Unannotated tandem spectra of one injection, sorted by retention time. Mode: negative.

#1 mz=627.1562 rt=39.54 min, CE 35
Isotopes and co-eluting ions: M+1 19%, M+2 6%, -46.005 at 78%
**50-100%** 413.2354 476.3423 446.4320 431.0607 475.5532 583.2946
**15-50%** 609.2809 483.2058 458.1863 567.3755 386.3568 428.3671 447.3976 488.4482 531.3065 594.3821 404.1261 459.3231

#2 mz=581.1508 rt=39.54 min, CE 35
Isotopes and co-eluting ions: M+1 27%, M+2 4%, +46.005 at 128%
**50-100%** 413.1899

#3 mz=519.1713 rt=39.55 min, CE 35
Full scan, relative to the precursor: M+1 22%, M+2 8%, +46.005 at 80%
**50-100%** 357.1998 166.9757
**15-50%** 339.2397
**4-15%** 152.0137
**0-4%** 351.1687

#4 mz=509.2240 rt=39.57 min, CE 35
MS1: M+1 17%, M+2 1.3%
**50-100%** 463.2358

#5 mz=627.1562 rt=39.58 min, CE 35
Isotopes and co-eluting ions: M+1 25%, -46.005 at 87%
**50-100%** 446.3648 431.1252 413.2584 476.2183
**15-50%** 483.3891 447.4530 477.3206 609.2386 458.4012 531.1541 384.3691 428.2953
**4-15%** 464.4000 463.4337 566.2447 594.2986 399.1163 259.0899

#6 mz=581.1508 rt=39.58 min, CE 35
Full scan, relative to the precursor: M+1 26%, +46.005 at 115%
**50-100%** 413.2535
**0-4%** 167.0561

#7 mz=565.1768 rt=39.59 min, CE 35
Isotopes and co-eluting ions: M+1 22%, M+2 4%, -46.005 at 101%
**50-100%** 485.2701 323.1407 521.3986 519.6135 433.3776 312.9949
**15-50%** 546.6071 441.4987 389.1246 547.3677 548.3132 497.0878 357.0371 355.9769 505.5253 401.3178 415.3932 173.1156

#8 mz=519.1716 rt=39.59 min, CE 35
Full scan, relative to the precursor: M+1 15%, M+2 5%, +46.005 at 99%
**50-100%** 357.1751 166.9858
**15-50%** 339.1238
**4-15%** 151.9797

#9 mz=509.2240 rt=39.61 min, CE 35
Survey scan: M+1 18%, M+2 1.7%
**50-100%** 463.2393
**4-15%** 462.2884

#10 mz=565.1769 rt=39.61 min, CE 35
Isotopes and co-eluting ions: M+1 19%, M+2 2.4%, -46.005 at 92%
**50-100%** 547.1585 519.4951 521.7519
**15-50%** 505.3350 522.8732 273.0402 545.4302 242.9736 532.1979 529.0715 357.3204 485.3337 492.9933
**4-15%** 316.1841 533.1766 433.4716 369.2615 344.0702

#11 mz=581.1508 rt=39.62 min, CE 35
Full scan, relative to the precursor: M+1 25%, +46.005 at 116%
**50-100%** 413.2517

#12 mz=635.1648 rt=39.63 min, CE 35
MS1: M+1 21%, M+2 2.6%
**50-100%** 413.2360 513.1162
**15-50%** 431.1973 589.3539
**4-15%** 590.5009

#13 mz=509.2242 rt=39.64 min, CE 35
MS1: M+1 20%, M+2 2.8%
**50-100%** 463.2241

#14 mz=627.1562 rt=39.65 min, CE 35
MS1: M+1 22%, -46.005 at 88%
**50-100%** 483.3184 431.1248
**15-50%** 413.0557 610.2376 583.6602 496.4202 428.3231 609.2133 582.2361 584.5478 448.1154 457.2314 360.2510
**4-15%** 455.3368 464.4876 592.6634 451.1630 480.0866

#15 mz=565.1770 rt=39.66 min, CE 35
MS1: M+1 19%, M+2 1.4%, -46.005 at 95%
**50-100%** 549.1158 532.1965 338.2374
**15-50%** 418.1459 402.8845 534.4190 501.3023 247.1148 468.2390 520.3754 368.2325 505.3140 522.1741 433.3651 344.2595 430.1135
**4-15%** 521.1548 372.9258

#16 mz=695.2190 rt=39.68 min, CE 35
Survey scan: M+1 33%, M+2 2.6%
**50-100%** 339.2585 327.1459
**15-50%** 309.1232 324.1365
**4-15%** 312.2381 297.1369 337.1122 357.2816 677.2711
**0-4%** 651.3674 279.1515

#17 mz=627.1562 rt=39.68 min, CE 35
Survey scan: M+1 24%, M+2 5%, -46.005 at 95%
**50-100%** 483.4182 431.2491 609.2733
**15-50%** 413.2304 496.3926 432.3420 583.3571 610.3190 525.2338 447.4468 605.8889 584.1140 429.4657 592.2890 414.1700 499.1174 507.3583
**4-15%** 531.1850

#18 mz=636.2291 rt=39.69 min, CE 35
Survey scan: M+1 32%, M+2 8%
**50-100%** 514.2574 414.2285
**15-50%** 413.1698 590.3433 432.1995 513.5793 618.1378 431.2496
**4-15%** 516.3120 486.1663
**0-4%** 600.1086

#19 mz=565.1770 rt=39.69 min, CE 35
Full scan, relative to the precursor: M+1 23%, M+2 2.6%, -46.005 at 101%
**50-100%** 521.6531 385.4763 525.7989 388.9717 345.3184
**15-50%** 512.3735 405.2491 271.9008 522.2743 545.5469 485.5126 523.4099 549.3647 430.5024 478.3603 378.2676

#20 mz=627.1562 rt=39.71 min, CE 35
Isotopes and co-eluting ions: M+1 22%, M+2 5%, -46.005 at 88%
**50-100%** 483.4309 431.1398 496.4379 413.1638
**15-50%** 451.4156 610.4151 525.3336 484.4539 448.3083 584.3057 432.0973 489.8986 532.2500 609.3989
**4-15%** 583.4448 458.3464 565.2952 526.3583

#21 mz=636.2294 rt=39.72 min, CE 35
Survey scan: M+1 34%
**50-100%** 514.1577 414.2201
**15-50%** 413.1998 432.2891 590.3887
**4-15%** 618.5073 513.1928 431.3174 589.6801 384.1773 516.1871 507.2709 298.2434 591.0875
**0-4%** 306.2262 482.1538 271.2706

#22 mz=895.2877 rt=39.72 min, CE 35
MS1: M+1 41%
**50-100%** 732.4043 851.1163 859.4428 731.3531 876.8652 733.3253 687.3043 832.4153 695.2670
**15-50%** 756.5605 814.9533 865.4427 806.3911 509.3443 357.3124 479.1376 808.4668 431.3350

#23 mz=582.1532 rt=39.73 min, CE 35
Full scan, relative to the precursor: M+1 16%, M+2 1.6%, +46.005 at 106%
**50-100%** 413.2253 414.1912
**4-15%** 166.9846

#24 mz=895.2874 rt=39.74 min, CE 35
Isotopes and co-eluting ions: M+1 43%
**50-100%** 851.4625 850.1868
**15-50%** 687.3967 807.3561 809.4016 732.2523 834.8981 430.4772 877.2438 693.0959 867.1650 683.5849 746.1951 788.4121 311.1209 417.3489
**4-15%** 733.0034 791.3470

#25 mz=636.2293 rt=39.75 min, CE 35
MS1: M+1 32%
**50-100%** 514.1162 414.2366
**15-50%** 432.2924 413.3402 590.1915 431.2940
**4-15%** 591.4285 617.5909 576.2487 498.1221 618.3525 267.2270 580.4780 550.3491 429.0751
**0-4%** 605.1652 341.2158 363.0248

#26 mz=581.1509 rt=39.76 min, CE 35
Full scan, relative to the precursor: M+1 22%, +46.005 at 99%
**50-100%** 413.1865 414.1475

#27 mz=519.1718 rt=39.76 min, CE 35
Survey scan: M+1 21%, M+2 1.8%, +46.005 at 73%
**50-100%** 358.2004 166.9919
**15-50%** 357.2173 168.0279
**4-15%** 340.2462 339.2020
**0-4%** 344.2095 151.9797

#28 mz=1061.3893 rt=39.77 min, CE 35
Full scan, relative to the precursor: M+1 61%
**50-100%** 932.5791 861.4233 730.8763 1029.0575 381.4185
**15-50%** 613.3326 813.0344

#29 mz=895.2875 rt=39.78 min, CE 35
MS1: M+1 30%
**50-100%** 509.3292 851.3184 850.6181
**15-50%** 732.2519 687.5256 877.4083 550.5786 849.8826 875.8038 568.3478 315.2745 478.3942 523.5352 532.3393 610.1686 760.5575 657.2524 517.4302

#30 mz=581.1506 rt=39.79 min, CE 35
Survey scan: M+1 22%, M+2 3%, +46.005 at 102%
**50-100%** 413.1776
**15-50%** 414.1754
**0-4%** 167.0177

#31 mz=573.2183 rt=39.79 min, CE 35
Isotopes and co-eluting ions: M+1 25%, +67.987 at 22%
**50-100%** 431.2505 235.1973
**15-50%** 413.3528 337.0955
**4-15%** 435.2967 411.0629 445.1470 528.9525 527.3514 333.1027 433.2430 276.9769 192.9900 217.1649 467.2382 432.2891 319.2346 369.2791

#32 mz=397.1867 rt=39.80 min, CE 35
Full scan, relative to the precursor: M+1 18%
**50-100%** 335.1968 379.2278
**4-15%** 353.3109 361.1276

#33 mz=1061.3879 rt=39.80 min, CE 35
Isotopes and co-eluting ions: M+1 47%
**50-100%** 754.1735 685.3488 901.6227 975.3965 1017.1411
**15-50%** 681.6138 805.0964 1041.5500 684.0111
**4-15%** 391.0530 707.1972 929.6381 597.1548

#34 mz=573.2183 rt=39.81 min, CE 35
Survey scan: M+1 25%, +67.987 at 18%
**50-100%** 431.2745 235.1817
**15-50%** 413.1522 337.1232 435.3594
**4-15%** 555.2664 277.1002 433.1819 217.2354 319.0238 183.1757 553.4615 445.2845
**0-4%** 527.4111 173.1717 332.9893

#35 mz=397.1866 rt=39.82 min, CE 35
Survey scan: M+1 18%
**50-100%** 335.2133 379.2359
**4-15%** 353.2897 361.2656

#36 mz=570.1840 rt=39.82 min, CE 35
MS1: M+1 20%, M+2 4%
**50-100%** 526.4194
**15-50%** 408.1061 551.4592 437.4219 524.3229
**4-15%** 509.8402 425.3878 527.3749 429.9303 227.2735 407.2131 281.2809 381.4572 406.2820 522.4797 541.3330

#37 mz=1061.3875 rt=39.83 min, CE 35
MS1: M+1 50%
**50-100%** 1046.8333
**15-50%** 975.4951 704.1489 794.0964 1016.5552 885.5889 1042.0931 1010.6390
**4-15%** 552.1213 553.5684 801.9362 851.6838 865.3505 965.2195 718.4302 1017.3060 884.2457 786.8743

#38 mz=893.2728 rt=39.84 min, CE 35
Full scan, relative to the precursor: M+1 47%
**50-100%** 848.6879 731.3461 805.2739 431.3069 846.8477 847.5987
**15-50%** 759.0517 873.5518 687.3235 786.3337 741.9845 560.4219 413.2216 489.4758 849.5410 856.3486 737.6249 624.6901

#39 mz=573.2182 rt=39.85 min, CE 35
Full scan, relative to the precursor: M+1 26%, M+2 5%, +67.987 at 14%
**50-100%** 431.1710 235.0996
**15-50%** 413.1806 337.1047
**4-15%** 435.1356 555.3040 277.0653 445.2956 191.1393 553.3436
**0-4%** 217.1620 433.1901

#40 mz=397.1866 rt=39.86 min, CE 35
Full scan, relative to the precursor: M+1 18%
**50-100%** 335.2709 379.2650
**4-15%** 353.3632 361.2754

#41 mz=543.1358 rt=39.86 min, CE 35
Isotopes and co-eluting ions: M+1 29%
**50-100%** 499.2217
**4-15%** 380.4045 445.3218 365.1132 483.1133
**0-4%** 457.0774 333.2158 321.2578

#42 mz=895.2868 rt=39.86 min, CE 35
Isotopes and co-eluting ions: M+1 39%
**50-100%** 852.2123
**15-50%** 667.3779 510.3771 733.7135 486.3361 802.2302 582.0851 878.0426 546.3010 850.2272 688.1240 781.8861 750.2748 834.2953 763.9952 799.2840
**4-15%** 875.2487 625.3880

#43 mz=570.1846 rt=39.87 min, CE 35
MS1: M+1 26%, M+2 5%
**50-100%** 551.3299 526.4698 525.1632
**15-50%** 508.4181 510.1669 440.3141 528.8912
**4-15%** 399.3220 524.3652 393.7640 482.4220 509.1806 552.4525 377.3509 506.9271 454.4421
**0-4%** 407.3110

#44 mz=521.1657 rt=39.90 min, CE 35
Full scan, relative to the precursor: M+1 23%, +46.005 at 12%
**50-100%** 389.2291
**15-50%** 477.1386
**4-15%** 167.0004 341.1206 359.3453 503.3165 339.9869 435.1754 167.9148 344.8181 358.2549
**0-4%** 339.1155 491.3168 193.1154

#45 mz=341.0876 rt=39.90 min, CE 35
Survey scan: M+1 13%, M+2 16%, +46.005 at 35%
**50-100%** 136.9346 179.0189
**4-15%** 164.0403 250.0724

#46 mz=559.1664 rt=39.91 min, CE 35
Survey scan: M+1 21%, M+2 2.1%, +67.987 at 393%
**50-100%** 431.2695 359.0956 497.1791
**15-50%** 382.9942 540.5657 397.3792 515.0842 300.8213 455.2125 358.1775 356.9252 253.1288 465.5562 421.3345 417.2260 452.9771 377.1700 401.2604

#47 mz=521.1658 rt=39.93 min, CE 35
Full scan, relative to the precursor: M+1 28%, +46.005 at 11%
**50-100%** 389.1345
**4-15%** 341.1902 477.2134

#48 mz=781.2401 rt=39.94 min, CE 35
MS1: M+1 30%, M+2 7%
**50-100%** 534.2661 533.3144
**15-50%** 737.4625
**4-15%** 736.5807 763.5563 764.4916 576.3583 701.4567 690.2675 720.6295 752.2961 440.0693 562.1555 694.0295 738.1762 441.0654 381.2850 405.2151

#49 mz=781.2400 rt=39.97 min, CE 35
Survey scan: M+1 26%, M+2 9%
**50-100%** 534.3537 533.5499
**15-50%** 738.3516 532.8236 764.2435 576.4135 737.4501
**4-15%** 658.1152 686.4706 440.2689 305.0961 720.3221 760.1570 609.3627 286.3040 490.4603 457.4019 653.2506

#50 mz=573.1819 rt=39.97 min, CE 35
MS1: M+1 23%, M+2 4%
**50-100%** 431.1964
**15-50%** 413.1694 435.2740
**4-15%** 235.1540

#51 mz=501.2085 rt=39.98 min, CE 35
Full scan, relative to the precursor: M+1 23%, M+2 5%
**50-100%** 455.2758
**4-15%** 333.2752 166.9919
**0-4%** 458.2075

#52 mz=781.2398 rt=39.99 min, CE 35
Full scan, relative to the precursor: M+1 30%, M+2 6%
**50-100%** 534.2697
**15-50%** 533.2973 738.1340 697.2321
**4-15%** 760.0727 746.2755 414.2236 306.0705 764.5826 262.8925 445.9567 530.8205 736.9064
**0-4%** 566.3635 661.1251 766.0649 736.0859

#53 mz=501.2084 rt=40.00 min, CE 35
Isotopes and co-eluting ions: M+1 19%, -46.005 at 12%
**50-100%** 455.2895
**4-15%** 167.0491 333.1158
**0-4%** 458.2323

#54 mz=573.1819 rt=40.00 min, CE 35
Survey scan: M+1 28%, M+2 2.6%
**50-100%** 431.2748
**15-50%** 413.1345 435.1994
**0-4%** 527.2857 235.1619

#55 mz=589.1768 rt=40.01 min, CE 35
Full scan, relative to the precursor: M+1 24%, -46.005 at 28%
**50-100%** 417.2312 571.2354
**15-50%** 545.3644 445.3201 487.2584
**4-15%** 521.2690 411.2899 541.2057 543.1890 372.8857 399.4906 527.5430 427.2539 557.3425 240.9999 529.3908 457.2717 547.2744

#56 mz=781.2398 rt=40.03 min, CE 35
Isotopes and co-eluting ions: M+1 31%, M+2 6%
**50-100%** 533.3000
**4-15%** 736.8607
**0-4%** 575.0630

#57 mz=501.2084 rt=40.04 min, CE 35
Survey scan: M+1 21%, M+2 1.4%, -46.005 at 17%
**50-100%** 455.2536
**4-15%** 333.1685 166.9653
**0-4%** 458.2029

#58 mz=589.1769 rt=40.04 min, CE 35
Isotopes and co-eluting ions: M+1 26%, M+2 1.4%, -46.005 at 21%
**50-100%** 417.2474 545.3050
**15-50%** 571.3611 445.2455 411.3585
**4-15%** 389.2895 427.1160 487.2586 503.0556 543.1604 398.9946 505.2114 373.2452 515.1203 393.1415 418.3092
**0-4%** 491.8746 455.2772

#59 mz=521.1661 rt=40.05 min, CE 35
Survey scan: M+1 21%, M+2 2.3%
**50-100%** 390.2209
**15-50%** 389.2120
**4-15%** 504.1805 486.1238
**0-4%** 505.5898 194.1293 341.3382

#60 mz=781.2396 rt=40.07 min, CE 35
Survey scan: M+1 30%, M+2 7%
**50-100%** 533.2203
**4-15%** 736.8262 575.3089 693.3207

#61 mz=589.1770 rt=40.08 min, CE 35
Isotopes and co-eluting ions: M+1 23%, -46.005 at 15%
**50-100%** 417.1718 571.2072 545.3334
**15-50%** 411.2232 445.2126 487.3109
**4-15%** 427.2112 373.2914 388.9940 543.1665 413.3921 521.1113 541.1476 557.1826 399.1956 285.1022 553.2746 393.2762

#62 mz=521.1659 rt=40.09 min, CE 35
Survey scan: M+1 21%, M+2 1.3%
**50-100%** 390.1413
**15-50%** 389.0194
**4-15%** 504.5306 194.0100 503.4897 342.1619
**0-4%** 512.7583 478.3409 387.1830

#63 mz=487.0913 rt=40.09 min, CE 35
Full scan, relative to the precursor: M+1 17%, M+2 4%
**50-100%** 407.1968 227.1427

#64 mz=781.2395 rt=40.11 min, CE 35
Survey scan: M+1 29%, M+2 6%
**50-100%** 533.3246
**4-15%** 693.2617 737.1595 575.2919 736.3997

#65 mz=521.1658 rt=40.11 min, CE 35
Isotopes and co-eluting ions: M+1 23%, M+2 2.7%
**50-100%** 390.2005
**15-50%** 389.1092
**4-15%** 193.1229 194.2106 342.2642

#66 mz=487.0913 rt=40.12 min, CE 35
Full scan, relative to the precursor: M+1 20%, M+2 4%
**50-100%** 407.1983 227.0717

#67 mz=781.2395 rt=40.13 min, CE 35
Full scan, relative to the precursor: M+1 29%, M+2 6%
**50-100%** 739.3244
**15-50%** 535.2974 533.3305 694.9907 765.3978 534.2579 721.4351 751.7270
**4-15%** 491.1064 635.2136 693.4738 658.5471 565.2190 638.5214 746.9625 695.7780 440.3438 699.4360

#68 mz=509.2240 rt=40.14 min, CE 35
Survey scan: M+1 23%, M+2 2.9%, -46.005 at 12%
**50-100%** 463.3069
**4-15%** 491.3868 449.2640 335.1302 377.2950

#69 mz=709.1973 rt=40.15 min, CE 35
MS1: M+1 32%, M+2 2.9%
**50-100%** 353.1698
**15-50%** 341.1572 338.1623
**4-15%** 323.0975 665.1692 294.1032 309.0891 279.0662 266.9930 322.1758 337.4199
**0-4%** 691.3268 297.2621

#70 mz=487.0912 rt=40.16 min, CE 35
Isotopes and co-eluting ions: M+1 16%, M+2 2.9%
**50-100%** 407.1716 227.0764

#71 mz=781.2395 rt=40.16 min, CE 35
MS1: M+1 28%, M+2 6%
**50-100%** 695.1563 535.3715 739.3010
**15-50%** 533.3298 693.3072 737.1574 534.4229 747.2525 752.6148 734.6600 735.5037 765.5909 703.4831
**4-15%** 361.0461 556.2553 738.5930 491.4933 584.0606

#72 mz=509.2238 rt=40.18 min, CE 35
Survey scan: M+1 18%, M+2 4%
**50-100%** 463.1832
**4-15%** 491.1751 377.2979 449.2125
**0-4%** 465.2558 333.2408

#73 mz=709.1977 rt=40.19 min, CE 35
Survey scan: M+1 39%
**50-100%** 353.1373
**15-50%** 341.2441 338.0638
**4-15%** 665.2585 294.0706 323.2123 309.1730 279.1804
**0-4%** 267.0715 297.0862 322.1752 371.1622

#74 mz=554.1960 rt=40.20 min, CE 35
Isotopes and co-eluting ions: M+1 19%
**50-100%** 376.0892 166.9397 508.0451
**15-50%** 375.0918 510.1358 168.0697 467.3763 536.5359
**4-15%** 385.6533 535.2884 434.0595 422.3087 491.5925 350.0729 362.0385 386.3456 493.5576 481.9993

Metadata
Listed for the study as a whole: Petroselinum crispum, blank sample
Instrument: LTQ-FT (Thermo Fisher Scientific)
Sample: tissue: root; cultivar: Paramount; treatment: cultivation shelf grown
Dataset: LC-MS analysis of parsley
